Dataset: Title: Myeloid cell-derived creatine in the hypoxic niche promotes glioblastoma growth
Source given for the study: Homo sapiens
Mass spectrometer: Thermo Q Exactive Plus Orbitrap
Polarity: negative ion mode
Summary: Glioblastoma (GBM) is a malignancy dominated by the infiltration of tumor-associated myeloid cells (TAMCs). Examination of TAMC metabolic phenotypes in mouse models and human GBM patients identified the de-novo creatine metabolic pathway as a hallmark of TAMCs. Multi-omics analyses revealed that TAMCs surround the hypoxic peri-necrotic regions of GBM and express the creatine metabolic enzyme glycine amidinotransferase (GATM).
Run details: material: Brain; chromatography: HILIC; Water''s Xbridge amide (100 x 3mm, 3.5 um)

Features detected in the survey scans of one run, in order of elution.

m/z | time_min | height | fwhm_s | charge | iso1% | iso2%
277.096 | 1.69 | 3.5e4 | 30 | - | - | -
251.020 | 1.69 | 3.4e4 | 18 | - | - | -
145.087 | 1.69 | 3.1e4 | 40 | - | - | -
126.970 | 1.72 | 2.8e4 | 22 | - | - | -
180.088 | 1.75 | 6.2e4 | 58 | - | - | -
321.005 | 1.75 | 4.8e4 | 36 | - | - | -
300.067 | 1.75 | 4.5e4 | 34 | - | - | -
213.186 | 1.75 | 3.6e4 | 34 | - | - | -
283.103 | 1.75 | 2.9e4 | 54 | - | - | -
301.238 | 1.75 | 2.9e4 | 18 | - | - | -
250.981 | 1.79 | 4.4e5 | 123 | - | - | -
114.936 | 1.82 | 2.2e5 | 30 | - | - | -
181.035 | 1.82 | 3.5e4 | 46 | - | - | -
178.843 | 1.82 | 2.9e4 | 50 | - | - | -
125.900 | 1.85 | 1.4e5 | 20 | - | - | -
150.000 | 1.85 | 7.2e4 | 18 | - | - | -
150.039 | 1.85 | 5.1e4 | 28 | - | - | -
100.004 | 1.88 | 6.7e4 | 60 | - | - | -
184.832 | 1.88 | 5.2e4 | 66 | - | - | -
171.874 | 1.88 | 4.4e4 | 54 | - | - | -
139.015 | 1.88 | 4.2e4 | 22 | - | - | -
143.021 | 1.88 | 4.1e4 | 42 | - | - | -
203.083 | 1.88 | 3.2e4 | 16 | - | - | -
116.072 | 1.92 | 1.9e6 | 26 | - | - | -
146.908 | 1.92 | 6.0e4 | 26 | - | - | -
239.201 | 1.92 | 5.7e4 | 68 | - | - | -
398.105 | 1.92 | 5.0e4 | 26 | - | - | -
275.036 | 1.92 | 4.7e4 | 64 | - | - | -
210.939 | 1.92 | 3.6e4 | 46 | - | - | -
145.062 | 1.92 | 3.2e4 | 12 | - | - | -
135.050 | 1.92 | 2.9e4 | 18 | - | - | -
180.024 | 1.95 | 3.7e4 | 71 | - | - | -
212.020 | 1.95 | 3.1e4 | 20 | - | - | -
270.252 | 1.95 | 2.9e4 | 10 | - | - | -
160.911 | 1.98 | 3.9e5 | 167 | - | - | -
158.912 | 1.98 | 3.8e5 | 93 | - | - | -
60.020 | 1.98 | 6.2e4 | 26 | - | - | -
314.980 | 1.98 | 6.0e4 | 22 | - | - | -
119.054 | 1.98 | 4.6e4 | 91 | - | - | -
230.923 | 1.98 | 3.5e4 | 52 | - | - | -
211.082 | 1.98 | 3.5e4 | 16 | - | - | -
160.061 | 1.98 | 3.2e4 | 24 | - | - | -
172.098 | 2.05 | 4.9e4 | 32 | - | - | -
141.056 | 2.05 | 3.4e4 | 20 | - | - | -
127.040 | 2.05 | 3.2e4 | 48 | - | - | -
88.040 | 2.08 | 2.4e6 | 28 | - | - | -
319.008 | 2.08 | 9.4e4 | 46 | - | - | -
330.956 | 2.08 | 5.6e4 | 105 | - | - | -
153.019 | 2.08 | 4.4e4 | 81 | - | - | -
131.957 | 2.08 | 3.2e4 | 38 | - | - | -
338.930 | 2.08 | 3.0e4 | 14 | - | - | -
68.014 | 2.12 | 1.8e5 | 71 | - | - | -
125.900 | 2.12 | 1.5e5 | 40 | - | - | -
328.959 | 2.12 | 1.1e5 | 113 | - | - | -
155.046 | 2.12 | 4.8e4 | 83 | - | - | -
242.176 | 2.12 | 3.9e4 | 36 | - | - | -
171.066 | 2.12 | 3.7e4 | 38 | - | - | -
300.068 | 2.12 | 3.2e4 | 26 | - | - | -
156.998 | 2.15 | 1.9e5 | 18 | - | - | -
119.031 | 2.15 | 1.6e5 | 66 | 1 | 17 | -
332.697 | 2.15 | 4.0e4 | 22 | - | - | -
343.286 | 2.15 | 3.0e4 | 16 | - | - | -
114.936 | 2.18 | 2.7e5 | 14 | - | - | -
112.023 | 2.18 | 3.0e4 | 32 | - | - | -
119.071 | 2.22 | 6.4e4 | 44 | - | - | -
126.970 | 2.22 | 3.1e4 | 32 | - | - | -
210.937 | 2.22 | 2.8e4 | 14 | - | - | -
213.015 | 2.25 | 2.8e5 | 115 | - | - | -
92.034 | 2.25 | 1.1e5 | 42 | - | - | -
86.025 | 2.25 | 4.7e4 | 44 | - | - | -
417.026 | 2.25 | 2.9e4 | 14 | - | - | -
155.874 | 2.28 | 5.2e4 | 91 | - | - | -
186.077 | 2.28 | 3.7e4 | 18 | - | - | -
236.992 | 2.28 | 3.6e4 | 18 | - | - | -
128.035 | 2.31 | 2.2e6 | 20 | - | - | -
149.988 | 2.31 | 6.8e4 | 46 | - | - | -
124.999 | 2.31 | 5.4e4 | 79 | - | - | -
258.764 | 2.31 | 3.5e4 | 28 | - | - | -
114.936 | 2.35 | 2.2e5 | 16 | - | - | -
248.973 | 2.35 | 1.8e5 | 178 | - | - | -
190.970 | 2.35 | 7.4e4 | 60 | - | - | -
238.994 | 2.35 | 6.6e4 | 109 | - | - | -
109.009 | 2.35 | 6.2e4 | 22 | - | - | -
159.066 | 2.35 | 3.1e4 | 20 | - | - | -
60.020 | 2.38 | 6.9e4 | 8 | - | - | -
108.974 | 2.38 | 3.8e4 | 32 | - | - | -
196.994 | 2.41 | 6.2e4 | 22 | - | - | -
119.172 | 2.41 | 5.5e4 | 22 | - | - | -
273.057 | 2.41 | 3.7e4 | 20 | - | - | -
251.020 | 2.41 | 3.1e4 | 38 | - | - | -
61.988 | 2.45 | 3.8e5 | 42 | - | - | -
110.001 | 2.45 | 9.6e4 | 30 | - | - | -
61.018 | 2.48 | 2.3e6 | 16 | - | - | -
156.998 | 2.48 | 1.7e5 | 14 | - | - | -
96.009 | 2.48 | 1.1e5 | 16 | - | - | -
371.105 | 2.48 | 4.6e4 | 22 | - | - | -
295.086 | 2.48 | 4.0e4 | 66 | - | - | -
293.029 | 2.48 | 3.8e4 | 26 | - | - | -
178.843 | 2.48 | 3.7e4 | 16 | - | - | -
146.025 | 2.48 | 3.3e4 | 38 | - | - | -
174.008 | 2.48 | 3.3e4 | 28 | - | - | -
149.061 | 2.48 | 2.9e4 | 20 | - | - | -
128.035 | 2.51 | 2.1e6 | 16 | - | - | -
112.986 | 2.51 | 1.9e6 | 36 | - | - | -
252.978 | 2.51 | 1.9e5 | 127 | - | - | -
119.039 | 2.51 | 1.5e5 | 32 | - | - | -
278.000 | 2.51 | 9.7e4 | 91 | - | - | -
150.001 | 2.51 | 7.9e4 | 18 | - | - | -
86.025 | 2.51 | 3.4e4 | 18 | - | - | -
128.960 | 2.55 | 2.2e5 | 135 | - | - | -
248.960 | 2.55 | 5.5e4 | 73 | - | - | -
121.944 | 2.55 | 5.0e4 | 32 | - | - | -
160.061 | 2.55 | 3.0e4 | 14 | - | - | -
74.025 | 2.58 | 9.5e5 | 12 | - | - | -
87.009 | 2.58 | 1.7e5 | 53 | - | - | -
113.036 | 2.58 | 8.6e4 | 18 | - | - | -
139.015 | 2.58 | 4.0e4 | 20 | - | - | -
135.051 | 2.58 | 3.5e4 | 12 | - | - | -
332.697 | 2.58 | 3.2e4 | 14 | - | - | -
489.277 | 2.61 | 1.9e5 | 6 | - | - | -
119.031 | 2.61 | 1.4e5 | 47 | - | - | -
89.044 | 2.61 | 9.8e4 | 113 | - | - | -
119.000 | 2.61 | 7.1e4 | 16 | - | - | -
240.081 | 2.61 | 5.5e4 | 40 | - | - | -
72.009 | 2.61 | 3.8e4 | 147 | - | - | -
156.938 | 2.61 | 3.3e4 | 30 | - | - | -
298.943 | 2.64 | 4.1e5 | 8 | - | - | -
144.973 | 2.64 | 1.8e5 | 119 | - | - | -
119.041 | 2.64 | 7.0e4 | 16 | - | - | -
113.989 | 2.64 | 5.1e4 | 64 | - | - | -
118.898 | 2.64 | 3.6e4 | 20 | - | - | -
143.021 | 2.64 | 3.4e4 | 10 | - | - | -
398.105 | 2.64 | 3.3e4 | 34 | - | - | -
239.067 | 2.68 | 3.1e5 | 10 | - | - | -
196.025 | 2.68 | 1.1e5 | 85 | - | - | -
110.001 | 2.68 | 1.0e5 | 8 | - | - | -
105.960 | 2.71 | 1.1e6 | 129 | - | - | -
473.283 | 2.71 | 2.3e5 | 8 | 1 | 39 | -
85.004 | 2.71 | 4.9e4 | 8 | - | - | -
98.949 | 2.74 | 8.4e5 | 10 | - | - | -
321.210 | 2.74 | 5.9e5 | 8 | - | - | -
381.247 | 2.74 | 2.6e5 | 8 | - | - | -
100.946 | 2.74 | 2.5e5 | 8 | - | - | -
115.040 | 2.74 | 1.8e5 | 139 | - | - | -
293.179 | 2.78 | 3.2e6 | 8 | 1 | 10 | -
337.206 | 2.78 | 8.7e5 | 8 | - | - | -
353.216 | 2.78 | 7.4e5 | 8 | - | - | -
367.232 | 2.78 | 5.1e5 | 10 | - | - | -
279.161 | 2.78 | 1.8e5 | 12 | - | - | -
283.192 | 2.78 | 1.5e5 | 10 | - | - | -
116.025 | 2.78 | 9.6e4 | 28 | - | - | -
127.897 | 2.78 | 8.8e4 | 12 | - | - | -
313.078 | 2.81 | 2.8e6 | 14 | 1 | 18 | -
165.041 | 2.81 | 2.3e6 | 14 | - | - | -
695.315 | 2.81 | 2.1e6 | 8 | - | - | -
309.174 | 2.81 | 1.7e6 | 8 | 1 | 17 | -
437.177 | 2.81 | 8.7e5 | 8 | 1 | 25 | -
136.892 | 2.81 | 6.7e5 | 16 | - | - | -
423.162 | 2.81 | 6.7e5 | 10 | - | - | -
225.062 | 2.81 | 5.3e5 | 12 | - | - | -
353.200 | 2.81 | 4.2e5 | 10 | - | - | -
251.059 | 2.81 | 2.6e5 | 16 | - | - | -
413.133 | 2.81 | 2.1e5 | 12 | - | - | -
134.865 | 2.81 | 1.4e5 | 16 | - | - | -
132.900 | 2.81 | 1.4e5 | 10 | - | - | -
257.819 | 2.81 | 1.3e5 | 8 | - | - | -
197.049 | 2.81 | 1.2e5 | 14 | - | - | -
190.949 | 2.81 | 8.5e4 | 14 | - | - | -
134.895 | 2.84 | 2.5e6 | 14 | - | - | -
240.058 | 2.84 | 6.2e5 | 8 | - | - | -
241.056 | 2.84 | 4.7e5 | 8 | - | - | -
183.011 | 2.84 | 4.0e5 | 10 | - | - | -
169.834 | 2.84 | 3.8e5 | 12 | - | - | -
409.146 | 2.84 | 3.7e5 | 10 | - | - | -
135.895 | 2.84 | 3.7e5 | 14 | - | - | -
223.028 | 2.84 | 3.6e5 | 10 | - | - | -
167.837 | 2.84 | 3.6e5 | 14 | - | - | -
166.040 | 2.84 | 2.4e5 | 10 | - | - | -
168.836 | 2.84 | 1.8e5 | 10 | - | - | -
106.005 | 2.84 | 1.7e5 | 10 | - | - | -
407.188 | 2.84 | 1.7e5 | 8 | - | - | -
297.047 | 2.84 | 1.5e5 | 8 | - | - | -
158.082 | 2.84 | 1.5e5 | 8 | - | - | -
303.049 | 2.84 | 1.3e5 | 22 | - | - | -
232.979 | 2.84 | 9.2e4 | 16 | - | - | -
653.303 | 2.87 | 1.8e6 | 10 | 1 | 33 | -
337.184 | 2.87 | 5.1e5 | 8 | - | - | -
156.998 | 2.87 | 2.1e5 | 26 | - | - | -
171.832 | 2.87 | 1.7e5 | 14 | - | - | -
125.900 | 2.87 | 1.6e5 | 42 | - | - | -
119.069 | 2.87 | 7.1e4 | 51 | - | - | -
208.935 | 2.91 | 1.2e6 | 8 | - | - | -
194.989 | 2.91 | 8.0e5 | 8 | - | - | -
277.144 | 2.91 | 5.5e5 | 8 | - | - | -
83.025 | 2.91 | 4.0e5 | 10 | - | - | -
323.169 | 2.91 | 3.6e5 | 8 | - | - | -
410.222 | 2.97 | 3.3e6 | 8 | - | - | -
148.044 | 2.97 | 8.7e5 | 91 | - | - | -
355.195 | 3.04 | 3.1e6 | 10 | - | - | -
401.210 | 3.04 | 1.7e6 | 15 | - | - | -
